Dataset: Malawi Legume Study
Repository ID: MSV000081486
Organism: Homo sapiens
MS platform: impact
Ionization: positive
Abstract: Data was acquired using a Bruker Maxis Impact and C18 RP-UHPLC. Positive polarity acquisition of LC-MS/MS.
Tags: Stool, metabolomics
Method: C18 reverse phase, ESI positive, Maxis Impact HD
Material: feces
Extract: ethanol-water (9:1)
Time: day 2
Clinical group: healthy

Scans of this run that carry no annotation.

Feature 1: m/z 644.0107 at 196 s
major [above 15% of base peak]: m/z 644.0082
minor [below 15%]: m/z 97.0672 239.1263 259.1208 289.9834 297.9870 338.2209 386.9415 418.0406 431.1817 442.1044 445.0225 445.7980 457.3335 463.0652 475.6653 476.2163 477.4242 479.2018 491.8041 506.4125 529.0446 534.7424 544.5837 555.0583 558.8958 625.3310 641.3720

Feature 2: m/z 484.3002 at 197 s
major [above 15% of base peak]: m/z 133.0888 420.2809 438.2966 467.2831 481.2425 484.3008
minor [below 15%]: m/z 114.0873 166.0873 179.0632 180.0929 188.1013 207.1210 313.2102 335.9605 350.1440 385.2040 389.1814 404.9118 405.1445 411.9905 412.6925 415.7874 421.0234 438.5200 440.3458 440.6817 451.9234 456.1105

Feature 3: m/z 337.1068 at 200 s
major [above 15% of base peak]: m/z 110.0930 113.0964 116.0002 135.0475 141.1103 156.9556 174.9851 176.0528 193.0010 200.8701 218.9020 231.9275 231.9958 243.0639 243.0887 244.0590 246.1647 262.0926 262.1804 277.1818 291.0194 295.1760 304.0435 304.7439 314.2027 318.0062 323.0206 335.1657

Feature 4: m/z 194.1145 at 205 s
major [above 15% of base peak]: m/z 135.0455 194.1176
minor [below 15%]: m/z 125.0672 144.1062 152.9719 188.9894 190.9630

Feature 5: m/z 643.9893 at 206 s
major [above 15% of base peak]: m/z 86.0909 180.0965 181.0596 185.1001 229.1451 243.1019 288.1664 297.1995 331.9563 364.9515 389.8103 403.3210 416.1625 417.4111 461.0031 478.9089 495.3868 496.3311 501.1567 523.0392 543.4844 558.3854 566.2112 585.1804 591.6711 601.4900 630.9904 640.9999

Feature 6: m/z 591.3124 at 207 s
major [above 15% of base peak]: m/z 333.1890 343.1637 344.1679 589.2988 591.3143
minor [below 15%]: m/z 86.0943 173.1269 180.1068 188.0978 219.1216 224.0706 239.1551 257.1584 258.2272 286.1927 287.1369 299.1631 329.0086 462.2053 467.5099 472.1675 492.8514 495.0236 500.2076 530.2759 543.4171 588.8234 589.2351

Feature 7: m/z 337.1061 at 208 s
major [above 15% of base peak]: m/z 85.0699 146.0633 162.0117 173.1305 203.0139 207.0171 235.2115 237.0814 241.1224 243.1416 255.9359 270.8932 290.9382 302.1031 302.1437 304.2319 307.1676 315.0060 319.1471 325.1327 330.9391

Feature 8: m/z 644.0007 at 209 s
major [above 15% of base peak]: m/z 156.9644 246.0878 265.9477 273.1127 280.0936 297.1190 401.4032 422.6741 466.7304 472.7161 499.7287 505.1986 506.2336 517.9496 521.9484 525.2421 526.5985 534.6152 548.0587 561.7539 569.2611 577.7136 591.6204 602.0281 614.6221 641.0085 641.5005 642.3030

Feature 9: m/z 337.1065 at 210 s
major [above 15% of base peak]: m/z 337.1042
minor [below 15%]: m/z 99.9929 104.8890 120.0836 130.9802 136.0076 141.0189 156.0763 163.1472 187.0823 206.1251 216.9962 242.0087 273.1214 274.2144 278.9059 292.1788 295.0060 310.1809 311.6954 313.1141 318.1429 324.1504 329.6874 331.1584 331.2136 332.9149 335.1166

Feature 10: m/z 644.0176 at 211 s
major [above 15% of base peak]: m/z 644.0189
minor [below 15%]: m/z 97.0318 97.1011 120.0853 143.1170 241.1598 292.1009 292.1286 312.1318 352.2206 357.1879 362.7177 379.9606 402.4565 413.3173 417.4284 421.9720 449.8796 484.9652 497.4279 501.7379 511.0833 513.1814 516.8075 547.5281 579.9520 627.0142 641.0031

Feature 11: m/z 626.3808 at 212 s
major [above 15% of base peak]: m/z 541.0076 623.0294 624.0336
minor [below 15%]: m/z 133.0844 210.9141 228.9095 229.9258 243.9370 244.9319 245.9345 246.9190 247.9287 254.9261 285.9555 289.9425 311.9420 331.9479 332.9561 393.9741 414.9758 457.9860 502.7463 542.0129 559.0186 560.0229 622.0284 623.9739

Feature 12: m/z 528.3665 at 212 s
major [above 15% of base peak]: m/z 234.1454 528.3687
minor [below 15%]: m/z 118.9927 143.0836 163.0016 178.1364 181.1013 214.9417 248.1432 270.1558 329.0312 332.8991 333.1353 348.0844 383.0685 387.7348 400.8245 408.7115 431.9651 434.0545 438.6875 448.0344 452.2459 459.9916 492.0099 514.2857 525.8911 526.1411

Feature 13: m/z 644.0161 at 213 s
major [above 15% of base peak]: m/z 502.5717 644.0099
minor [below 15%]: m/z 86.0994 158.9750 177.1105 187.1435 250.9426 270.8301 289.0620 323.1024 344.1596 350.8626 370.2673 449.1071 449.2029 504.8616 513.6009 516.7818 543.5164 549.7392 552.9650 556.0892 570.0037 583.3257 589.2615 591.3999 637.3804 641.0119

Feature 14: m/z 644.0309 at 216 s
major [above 15% of base peak]: m/z 133.0874 157.1310 185.0055 196.1059 210.1252 235.0624 298.0957 299.1385 352.4376 389.7256 393.8170 441.2156 450.0681 465.4786 473.6878 488.9006 489.2993 497.2116 516.2134 526.9941 549.5157 565.6800 577.5896 579.9315 608.3583 612.7788 632.2332 642.1819

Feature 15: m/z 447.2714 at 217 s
major [above 15% of base peak]: m/z 447.2703
minor [below 15%]: m/z 101.1087 102.0583 107.0529 118.0052 165.0875 176.0671 180.1064 187.0934 195.1095 210.8968 253.0577 262.1338 283.9472 288.1402 307.2263 319.0355 322.8512 327.1653 392.8483 396.6506 400.0495 411.2429 415.1968 424.9091 436.2137 444.9922 445.2485

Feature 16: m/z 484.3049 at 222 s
major [above 15% of base peak]: m/z 484.2988
minor [below 15%]: m/z 75.0517 111.1192 128.0698 131.9896 140.0681 143.0860 180.1008 185.1105 189.1469 193.9752 229.0078 232.1292 234.1453 259.0818 321.0208 327.8908 333.1614 341.6732 359.1608 379.7106 416.9995 433.1536 442.7243 461.2209 469.2139 481.7280 482.2444

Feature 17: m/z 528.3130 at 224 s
major [above 15% of base peak]: m/z 103.1229 106.0548 113.0379 130.0476 130.0840 133.0870 135.1045 168.1065 177.1161 183.0708 185.1046 211.1169 229.9597 234.1426 241.1270 259.0713 314.0776 328.1291 329.2023 338.0942 343.1283 392.8989 393.1782 466.1313 469.7726 500.9844 503.2823 506.2008

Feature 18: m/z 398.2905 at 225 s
major [above 15% of base peak]: m/z 367.0011 398.2847
minor [below 15%]: m/z 107.0853 163.1135 167.0279 170.1072 195.0090 213.0396 219.1709 238.0922 246.0783 274.1003 299.6852 307.1371 321.1980 322.1463 331.2119 337.2010 338.2132 340.1318 346.2060 357.1156 357.9938 358.2072 371.0871 376.9991 382.3217 389.0403

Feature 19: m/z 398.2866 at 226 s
major [above 15% of base peak]: m/z 398.2893
minor [below 15%]: m/z 99.9880 115.9619 131.0065 131.0846 133.9663 135.1116 136.1085 151.9883 166.0830 167.0167 167.9677 173.0461 177.0092 252.0093 276.1399 288.1437 289.9415 299.1387 299.7039 321.2830 328.9788 356.9978 366.8797 366.9979 367.3754 377.0049 380.2823

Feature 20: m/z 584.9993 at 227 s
major [above 15% of base peak]: m/z 343.1650 462.2067
minor [below 15%]: m/z 133.9705 146.0596 175.0873 179.0947 210.1172 279.1482 303.1396 331.1888 338.0704 344.1720 356.1979 371.2077 380.9170 391.0362 404.2036 412.2919 450.5193 458.9073 463.1888 464.2123 465.2351 476.3796 490.0540 515.1907 516.3301 518.8035

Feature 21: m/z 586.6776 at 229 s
major [above 15% of base peak]: m/z 343.1656
minor [below 15%]: m/z 117.0859 154.0993 181.0961 188.0961 193.0835 211.1286 214.1566 232.1279 239.9816 268.1228 268.7624 268.8474 274.1807 297.1299 328.1412 331.0565 333.7202 337.0655 344.1716 400.9124 423.2306 453.5227 462.2101 463.1998 464.2191 558.0255 586.6706

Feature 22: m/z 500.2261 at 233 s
major [above 15% of base peak]: m/z 361.1990 380.2754 420.2881 500.2289
minor [below 15%]: m/z 100.1117 144.0672 146.0903 151.1122 172.1156 218.0951 233.0624 234.1352 258.2728 270.0355 315.9774 327.2677 331.0465 354.7679 381.2807 381.3207 433.7261 439.2177 451.4962 458.0692 458.9689 459.0612 485.1648 497.7568

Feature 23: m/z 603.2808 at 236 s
major [above 15% of base peak]: m/z 166.0906 180.1021 181.1013 229.1399 274.1274 289.1524 290.1510 299.1339 301.1555 303.1342 303.1657 603.2836
minor [below 15%]: m/z 147.0663 243.1088 255.1064 271.1268 271.1447 273.1866 289.1227 291.1638 300.1390 301.1156 304.1348 329.1701 462.2124 490.1110 524.7052 597.6627

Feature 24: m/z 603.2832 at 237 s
major [above 15% of base peak]: m/z 166.0820 180.1017 229.1319 289.1522 290.1583 299.1379 603.2781
minor [below 15%]: m/z 148.0801 150.0670 187.1434 200.8941 215.1130 227.1182 228.1209 255.1034 256.1126 271.1402 273.1250 287.1321 291.1752 298.1324 301.1607 303.1335 303.1673 330.1159 488.2552 523.0048 570.7589

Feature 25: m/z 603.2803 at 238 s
major [above 15% of base peak]: m/z 180.1017 229.1409 271.1411 273.1257 289.1525 291.1641 301.1601
minor [below 15%]: m/z 148.0710 168.0986 172.1069 175.1480 221.0458 226.1375 229.1253 270.8976 273.1549 287.1289 292.1423 292.1696 301.0520 356.6716 374.9428 388.8944 462.1997 545.2170 548.4878 586.4128 592.2888

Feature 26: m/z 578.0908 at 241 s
major [above 15% of base peak]: m/z 80.0572 89.0612 102.0689 111.0751 124.0751 133.0881 144.0770 146.0938 155.1002 177.1091 210.1192 235.7862 283.1677
minor [below 15%]: m/z 87.0456 131.0683 147.0452 166.0896 189.0416 190.1241 203.1234 221.1280 238.0110 241.9823 254.1386 259.2020 367.9493 514.0148 525.2868

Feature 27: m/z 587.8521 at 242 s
major [above 15% of base peak]: m/z 80.0585 89.0614 102.0720 117.0911 124.0818 133.0864 146.0957 155.0969 177.1118 199.1255 210.1126 220.0255 221.1362 243.1523 343.1613 344.1695 411.2237 462.1928 464.2175 465.2139 466.2290
minor [below 15%]: m/z 203.0965 229.8013 254.1287 265.1628 392.1957 421.2391 439.2711

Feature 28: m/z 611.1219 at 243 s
major [above 15% of base peak]: m/z 80.0567 89.0602 124.0807 133.0850 155.0967 168.1057 177.1102 199.1264
minor [below 15%]: m/z 87.0478 131.0686 146.0858 166.0911 199.0978 210.9018 219.1186 221.1333 232.1310 243.1618 254.1505 277.8196 410.0606 421.4730 436.6984 443.9969 458.9702 550.8483 572.8315 609.5840

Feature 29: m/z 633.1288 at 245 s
major [above 15% of base peak]: m/z 80.0558 89.0608 117.0909 124.0812 131.0719 133.0860 146.0934 155.0988 175.0966 177.1107 199.1257 221.1357 243.1515 254.1441 265.1588 441.2904
minor [below 15%]: m/z 102.0689 144.0775 210.1202 251.0844 266.1692 279.8166 361.7225 451.8034 458.1700 554.2102 581.7845 630.3268

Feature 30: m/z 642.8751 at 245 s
major [above 15% of base peak]: m/z 87.0449 89.0619 113.0644 124.0830 133.0845 144.0783 155.0982 168.1062 174.0761 177.1100 199.1183 221.1373 243.1464 265.1437 265.1688 630.0325
minor [below 15%]: m/z 117.0911 126.0468 146.0901 189.1133 279.8381 280.1302 363.9037 412.2336 528.8177 617.1233 628.5564 636.8204

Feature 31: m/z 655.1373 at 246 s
major [above 15% of base peak]: m/z 80.0578 87.0464 89.0617 124.0820 133.0859 144.0779 146.0971 166.0888 177.1115 192.0996 199.1259 210.1165 221.1373 232.1349 235.8107 395.7144 436.7827 551.6872
minor [below 15%]: m/z 131.0767 134.0924 207.7833 243.1525 254.1473 265.1639 466.8107 536.4945 541.6993 644.5102

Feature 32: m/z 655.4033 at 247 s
major [above 15% of base peak]: m/z 89.0619 117.0908 133.0859 177.1112 199.1254 254.1396
minor [below 15%]: m/z 80.0582 90.0652 102.0675 120.0771 124.0811 131.0714 155.1019 161.1178 168.1093 190.1146 219.1189 221.1322 243.1535 252.1415 276.1568 295.1612 300.8567 513.2764 555.1068 607.2947 608.8535 653.3718

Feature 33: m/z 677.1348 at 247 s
major [above 15% of base peak]: m/z 89.0623 102.0670 124.0806 133.0862 155.1022 166.0886 177.1096 210.1164 221.1181 254.1423 265.1621 271.1751 276.1580 280.3018 287.1628 298.6760 572.2969 675.3646 675.6249 677.1307
minor [below 15%]: m/z 178.1145 206.7732 222.1390 309.1732 311.0990 526.3126 530.0729 656.2448

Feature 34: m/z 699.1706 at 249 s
major [above 15% of base peak]: m/z 89.0613 102.0672 124.0796 133.0869 146.0962 177.1104 190.1202 199.1225 221.1386 243.1465 265.1583
minor [below 15%]: m/z 87.0477 98.0682 115.0773 122.0650 131.0691 155.0985 164.0966 166.0860 168.1072 175.0924 188.0935 210.1161 219.1256 232.1240 266.1720 335.7077 658.3973

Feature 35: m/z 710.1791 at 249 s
major [above 15% of base peak]: m/z 87.0459 89.0621 102.0686 124.0789 133.0848 146.0951 155.0955 177.1125 188.0991 199.1241 221.1375 222.1430 243.1528 397.2403
minor [below 15%]: m/z 107.0701 166.0856 168.1050 174.0688 210.1125 212.1386 233.7859 265.1657 286.1837 292.1560 315.1939 402.4649 509.7604 576.3663

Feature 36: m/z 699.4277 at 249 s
major [above 15% of base peak]: m/z 80.0564 87.0435 89.0614 102.0672 117.0908 124.0825 131.0660 133.0849 146.0923 155.0960 168.1064 177.1100 179.1244 199.1258 221.1396 222.1418 243.1469 254.1403 265.1641 271.0978 284.1362 309.1936
minor [below 15%]: m/z 107.0734 129.0494 175.0958 188.0981 200.1056 555.1735

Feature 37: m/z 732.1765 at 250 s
major [above 15% of base peak]: m/z 87.0454 89.0615 117.0926 131.0706 133.0848 144.0794 146.0922 155.0986 175.0951 177.1098 188.1044 199.1224 221.1368 232.1278 243.1505 265.1714 309.1890 323.8679 732.1752
minor [below 15%]: m/z 80.0566 102.0690 168.1090 203.1209 283.1749 364.7049 511.2366 593.7440 729.4017

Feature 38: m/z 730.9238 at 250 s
major [above 15% of base peak]: m/z 87.0462 89.0608 102.0691 124.0797 133.0852 146.0936 177.1090 199.1247 221.1351
minor [below 15%]: m/z 80.0563 107.0669 131.0691 155.0961 168.1058 175.0947 188.1060 232.1324 235.7769 243.1168 263.1433 265.1604 287.1776 301.8382 307.6648 380.9038 380.9553 728.4933 729.0032

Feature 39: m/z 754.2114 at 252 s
major [above 15% of base peak]: m/z 80.0579 87.0454 89.0614 102.0673 117.0910 124.0826 131.0695 133.0850 146.0934 155.0960 168.1057 177.1103 221.1361 243.1502 265.1607 353.2155
minor [below 15%]: m/z 134.0901 144.0712 166.0895 188.1010 212.1384 219.1112 234.1470 257.1305 287.1786 309.1908 315.1909 331.2105

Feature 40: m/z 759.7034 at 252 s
major [above 15% of base peak]: m/z 87.0461 89.0608 102.0686 117.0901 124.0805 133.0854 155.0995 177.1087 199.1216 210.1153 221.1351 232.1300 243.1532 265.1652
minor [below 15%]: m/z 140.0673 142.0970 144.0764 146.0927 168.1083 188.0983 212.1310 236.1295 309.2000 370.2045 383.1999 492.2734 613.3364 683.5287

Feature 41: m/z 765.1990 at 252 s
major [above 15% of base peak]: m/z 87.0463 89.0608 102.0680 124.0813 133.0857 146.0931 155.0972 168.1061 177.1109 221.1379 265.1631
minor [below 15%]: m/z 80.0583 107.0728 117.0956 131.0742 134.0865 139.0527 196.0838 199.1233 219.1185 232.1282 243.1489 256.1590 287.6817 300.8584 309.1877 640.3699 765.1948

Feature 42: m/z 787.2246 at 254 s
major [above 15% of base peak]: m/z 80.0566 89.0612 102.0681 124.0797 133.0851 146.0920 177.1102 221.1384 243.1506 265.1566
minor [below 15%]: m/z 87.0427 117.0946 134.0855 155.0982 159.1018 161.1170 164.0983 168.0999 175.0976 190.1193 199.1253 207.0523 212.1357 266.1632 279.8390 300.1843 781.9521 785.6989

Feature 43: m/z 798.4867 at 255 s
major [above 15% of base peak]: m/z 87.0460 89.0602 102.0664 124.0792 133.0846 146.0927 155.0977 168.1054 177.1106 199.1237 221.1357 243.1491 265.1636
minor [below 15%]: m/z 90.0628 117.0903 134.0880 144.0784 159.0999 166.0757 175.0977 179.1232 201.1135 234.1398 287.1768 309.1820 330.1832 759.5470 767.4538

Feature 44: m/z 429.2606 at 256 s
major [above 15% of base peak]: m/z 159.0735 429.2565
minor [below 15%]: m/z 89.0632 105.0558 107.0845 111.0773 144.0728 166.0713 174.0919 190.9534 203.0225 226.1399 262.1552 263.0794 267.1793 316.8955 317.0582 325.1224 345.6779 351.0853 354.3854 361.6796 364.8387 372.1819 389.1805 411.2901 426.7754 427.2042

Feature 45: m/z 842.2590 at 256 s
major [above 15% of base peak]: m/z 87.0458 89.0611 117.0932 133.0842 146.0934 155.0984 177.1102 199.1247 221.1373 243.1504 265.1618 353.2130
minor [below 15%]: m/z 102.0675 113.0583 124.0766 131.0674 134.0905 161.1145 168.1040 175.0927 190.1196 219.1163 283.1779 287.1753 309.1877 315.1895 397.2367 840.7452

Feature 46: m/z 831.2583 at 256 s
major [above 15% of base peak]: m/z 80.0558 87.0456 89.0618 102.0684 117.0923 124.0797 133.0843 168.1068 177.1081 221.1362 243.1483 265.1584
minor [below 15%]: m/z 131.0696 134.0888 146.0940 155.0717 164.1060 166.0837 175.0949 199.1253 239.1485 263.1407 279.8448 287.1685 307.1835 337.6842 827.1030 828.7351

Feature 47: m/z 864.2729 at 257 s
major [above 15% of base peak]: m/z 87.0452 89.0613 102.0690 133.0847 146.0934 168.1055 177.1097 199.1183 221.1350 243.1475 265.1621 309.1861
minor [below 15%]: m/z 80.0561 113.0601 124.0819 144.0766 155.0967 161.1165 166.0886 175.0917 188.0991 190.1168 201.1088 222.1398 245.1332 286.1772 287.1740 485.3047

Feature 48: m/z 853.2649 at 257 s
major [above 15% of base peak]: m/z 89.0598 102.0678 124.0813 133.0836 161.1175 177.1116 221.1384 243.1457 265.1617 287.1780
minor [below 15%]: m/z 113.0582 146.0921 156.1004 164.1060 168.1028 190.1132 199.1170 251.0787 364.2010 388.9120 441.2578 459.2248 494.3038 505.9724 636.3645 804.7554 815.4095 853.2526

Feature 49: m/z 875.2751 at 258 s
major [above 15% of base peak]: m/z 87.0453 89.0611 102.0677 124.0804 133.0852 146.0937 155.0976 168.1079 177.1095 199.1215 221.1339 234.1406 243.1470 265.1619 309.1893 617.3665 873.7492
minor [below 15%]: m/z 134.0879 205.1388 323.8539 397.2381 441.2698 456.5246 631.0319 731.4120 801.3114 868.4728 872.4418

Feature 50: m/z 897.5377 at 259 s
major [above 15% of base peak]: m/z 80.0565 87.0466 89.0601 133.0838 168.1068 177.1095 199.1239 221.1340 265.1568 287.1751 327.1984 895.7620
minor [below 15%]: m/z 102.0682 113.0686 117.0902 124.0788 166.0803 175.0968 190.1149 202.8428 212.1287 243.1500 263.1404 309.1889 353.2081 384.2418 529.3132 591.3489

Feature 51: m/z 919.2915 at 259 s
major [above 15% of base peak]: m/z 87.0442 89.0611 117.0907 124.0799 133.0850 168.1044 175.0939 177.1076 199.1205 221.1351 243.1450 309.1857 353.2158 397.2390 450.2690
minor [below 15%]: m/z 80.0613 146.0935 166.0867 181.0491 190.0917 265.1632 277.0900 287.1776 307.1768 429.6782 573.3414 895.0995 916.7997
